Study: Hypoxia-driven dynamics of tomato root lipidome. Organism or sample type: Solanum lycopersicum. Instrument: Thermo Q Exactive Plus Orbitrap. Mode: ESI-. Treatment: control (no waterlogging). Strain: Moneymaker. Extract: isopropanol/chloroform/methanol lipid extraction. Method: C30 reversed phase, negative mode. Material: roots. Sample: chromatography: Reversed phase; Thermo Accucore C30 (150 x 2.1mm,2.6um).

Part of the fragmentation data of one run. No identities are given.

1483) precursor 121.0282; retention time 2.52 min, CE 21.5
Minor [≤ 5 %]: 100.9244, 94.0282, 88.9181
Major [> 20 %]: 121.0283

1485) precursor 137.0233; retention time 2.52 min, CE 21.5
Moderate [5–20 %]: 108.0202
Major [> 20 %]: 137.0233, 93.0332

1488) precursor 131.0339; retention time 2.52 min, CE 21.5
Minor [≤ 5 %]: 71.0567, 71.0535
Moderate [5–20 %]: 131.0338, 98.9377, 87.0438, 71.0498
Major [> 20 %]: 113.9250, 99.9244

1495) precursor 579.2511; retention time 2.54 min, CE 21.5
Moderate [5–20 %]: 68.9943, 68.9736, 68.9693
Major [> 20 %]: 112.9843

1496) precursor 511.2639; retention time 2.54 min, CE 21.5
Minor [≤ 5 %]: 50.0763
Moderate [5–20 %]: 465.2589, 204.0892, 165.0273, 103.9683, 102.8849, 68.9941, 53.0135
Major [> 20 %]: 163.0327, 112.9843

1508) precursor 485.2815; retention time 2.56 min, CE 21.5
Moderate [5–20 %]: 485.2821, 131.0604, 112.9845
Major [> 20 %]: 337.2178, 147.0554

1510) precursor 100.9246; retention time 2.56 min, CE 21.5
Minor [≤ 5 %]: 100.9672, 100.9004
Major [> 20 %]: 100.9322, 100.9247, 99.9244

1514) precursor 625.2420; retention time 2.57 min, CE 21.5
Moderate [5–20 %]: 163.0329, 100.9324
Major [> 20 %]: 158.9746, 115.9195

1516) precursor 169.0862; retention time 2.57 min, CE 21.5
Moderate [5–20 %]: 125.0591, 113.9840, 97.0648, 94.9784, 93.9613, 69.9584
Major [> 20 %]: 169.0864, 125.0958, 69.9625

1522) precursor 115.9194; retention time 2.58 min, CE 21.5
Moderate [5–20 %]: 99.9245
Major [> 20 %]: 115.9194

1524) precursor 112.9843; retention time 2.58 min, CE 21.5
Moderate [5–20 %]: 112.9843
Major [> 20 %]: 68.9943

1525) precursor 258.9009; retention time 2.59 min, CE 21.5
Minor [≤ 5 %]: 99.9243
Major [> 20 %]: 200.8584

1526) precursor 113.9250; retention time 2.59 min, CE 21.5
Minor [≤ 5 %]: 71.0732
Moderate [5–20 %]: 97.9299, 69.9976, 68.9942
Major [> 20 %]: 113.9249

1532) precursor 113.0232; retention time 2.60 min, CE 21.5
Major [> 20 %]: 68.9943

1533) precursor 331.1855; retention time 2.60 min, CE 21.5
Minor [≤ 5 %]: 321.6961, 295.2736, 254.9200, 81.9837
Moderate [5–20 %]: 240.8251, 162.0254, 147.0548
Major [> 20 %]: 331.1853, 303.1897, 163.0328

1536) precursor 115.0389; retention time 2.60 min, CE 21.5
Moderate [5–20 %]: 97.9300, 68.9943
Major [> 20 %]: 99.9244

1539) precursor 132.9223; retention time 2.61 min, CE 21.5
Moderate [5–20 %]: 132.9223, 100.9323
Major [> 20 %]: 115.9194

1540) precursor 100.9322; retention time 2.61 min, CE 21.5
Minor [≤ 5 %]: 69.0548, 69.0505
Major [> 20 %]: 100.9322

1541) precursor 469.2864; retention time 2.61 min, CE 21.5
Moderate [5–20 %]: 469.2878
Major [> 20 %]: 337.2177, 131.0603

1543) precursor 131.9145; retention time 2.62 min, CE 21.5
Moderate [5–20 %]: 100.9322, 99.9245
Major [> 20 %]: 115.9194

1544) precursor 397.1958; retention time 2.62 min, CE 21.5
Moderate [5–20 %]: 247.0904, 101.0595
Major [> 20 %]: 397.1972, 311.1231, 295.1279, 163.0326, 162.0247, 147.0553, 68.9251, 68.9209

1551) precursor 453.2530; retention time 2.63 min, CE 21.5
Minor [≤ 5 %]: 440.4429, 115.9871, 56.0585
Moderate [5–20 %]: 255.2329, 71.0231
Major [> 20 %]: 453.2531

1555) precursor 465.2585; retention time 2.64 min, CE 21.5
Major [> 20 %]: 163.0327

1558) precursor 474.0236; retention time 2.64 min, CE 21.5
Major [> 20 %]: 474.0236, 165.9782

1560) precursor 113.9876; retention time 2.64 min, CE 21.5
Major [> 20 %]: 113.9877, 97.9299, 69.9976, 68.9943

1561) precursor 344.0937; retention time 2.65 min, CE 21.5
Moderate [5–20 %]: 209.8685, 148.9185, 147.9199
Major [> 20 %]: 299.0958, 193.9260, 149.9360, 144.9223, 115.9193, 100.9323, 99.9244

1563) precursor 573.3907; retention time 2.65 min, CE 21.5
Minor [≤ 5 %]: 513.2924, 163.0327, 57.0422
Major [> 20 %]: 513.3695, 288.2930

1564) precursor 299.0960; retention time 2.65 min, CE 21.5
Minor [≤ 5 %]: 255.1057, 199.8507, 129.0027, 115.9195, 104.0368, 100.9326, 99.9244, 90.9220
Moderate [5–20 %]: 116.9272
Major [> 20 %]: 299.0958

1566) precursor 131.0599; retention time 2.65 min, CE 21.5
Moderate [5–20 %]: 87.0439, 85.0644
Major [> 20 %]: 131.0606, 113.9249, 99.9243

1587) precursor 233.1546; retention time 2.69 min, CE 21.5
Minor [≤ 5 %]: 188.9419, 122.1259, 71.0755, 71.0714
Major [> 20 %]: 233.1544
